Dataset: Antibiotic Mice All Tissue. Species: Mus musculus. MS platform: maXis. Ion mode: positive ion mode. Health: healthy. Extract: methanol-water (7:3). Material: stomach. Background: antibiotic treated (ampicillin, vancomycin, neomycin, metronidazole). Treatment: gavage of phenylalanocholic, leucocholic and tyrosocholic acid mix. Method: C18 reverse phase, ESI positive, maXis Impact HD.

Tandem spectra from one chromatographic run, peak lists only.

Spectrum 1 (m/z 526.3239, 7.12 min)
95.0878 <52> 104.1075 <41> 155.0121 <55> 173.0229 <60> 184.0778 <366> 185.0816 <42> 285.2823 <69> 341.3104 <999> 342.3149 <222> 354.3015 <46>

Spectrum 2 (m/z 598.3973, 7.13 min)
98.9858 <47> 104.1093 <42> 155.0130 <216> 184.0772 <173> 261.0412 <74> 335.0810 <45> 341.3105 <999> 342.3112 <57>

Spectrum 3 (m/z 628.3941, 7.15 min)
106.0660 <144> 122.0624 <705> 140.0743 <301> 152.0737 <361> 170.0842 <135> 188.0948 <999> 189.0970 <72> 202.0309 <99> 206.1055 <174> 220.0400 <553> 276.0678 <758> 277.0726 <92> 294.3222 <76> 526.3389 <111> 544.3506 <696> 545.3499 <195> 574.3580 <96> 592.3846 <69>

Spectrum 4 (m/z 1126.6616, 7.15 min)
106.0513 <144> 341.3115 <434> 342.3199 <95> 354.3031 <45> 421.2762 <224> 508.3137 <305> 509.3170 <78> 526.3246 <999> 527.3268 <210> 528.3314 <53>

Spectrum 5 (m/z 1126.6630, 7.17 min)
106.0522 <110> 260.0477 <48> 341.3122 <529> 342.3137 <190> 421.2786 <188> 422.2809 <99> 508.3125 <237> 509.3156 <83> 526.3224 <999> 527.3307 <247> 528.3287 <43>

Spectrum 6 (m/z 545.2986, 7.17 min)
104.1086 <371> 106.0532 <122> 155.0161 <99> 173.0231 <51> 184.0769 <999> 185.0789 <56> 208.0028 <91> 267.2673 <57> 341.3104 <606> 342.3139 <151> 354.3100 <133> 365.3194 <57> 381.3142 <65> 443.2530 <90> 461.2711 <421> 477.2393 <346> 485.2668 <93> 495.2605 <89>

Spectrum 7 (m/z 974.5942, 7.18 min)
88.0422 <60> 106.0519 <265> 155.0121 <157> 184.0791 <113> 260.0579 <141> 341.3129 <999> 342.3071 <251> 343.3191 <78> 354.3031 <92> 421.2761 <405> 422.2820 <201> 452.3223 <116> 508.3057 <378> 509.3187 <99> 521.3274 <66> 522.3820 <176> 526.3255 <759> 527.3383 <185>

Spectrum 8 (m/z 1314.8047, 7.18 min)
452.3119 <49> 480.3556 <66> 482.2999 <90> 483.3249 <61> 496.3402 <42> 497.3365 <55> 508.3155 <72> 522.3561 <125> 526.3256 <999> 527.3268 <323> 536.3736 <43> 548.3666 <46> 594.4592 <49> 627.4385 <41> 1051.6417 <188> 1052.6470 <154> 1053.6539 <61>

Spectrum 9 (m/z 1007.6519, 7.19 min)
341.3113 <283> 342.3139 <64> 464.3234 <184> 465.3262 <43> 482.3336 <999> 483.3380 <261> 526.3267 <59>

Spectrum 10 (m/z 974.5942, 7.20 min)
104.1109 <163> 106.0526 <41> 184.0785 <147> 341.3130 <263> 342.3166 <94> 421.2785 <73> 480.3535 <124> 482.3317 <93> 494.3349 <43> 496.2775 <50> 496.3487 <999> 497.3521 <187> 504.3172 <58> 508.3115 <86> 522.3699 <78> 524.3658 <51> 526.3193 <200> 573.3868 <46>

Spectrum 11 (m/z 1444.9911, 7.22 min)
482.3350 <631> 483.3361 <196> 963.6616 <999> 964.6629 <417> 965.6685 <139> 966.6779 <64> 1444.9944 <64>

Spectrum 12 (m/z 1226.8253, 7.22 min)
341.3051 <55> 464.3221 <44> 482.3348 <999> 483.3412 <278> 963.6672 <232> 964.6736 <122> 1007.6534 <62>
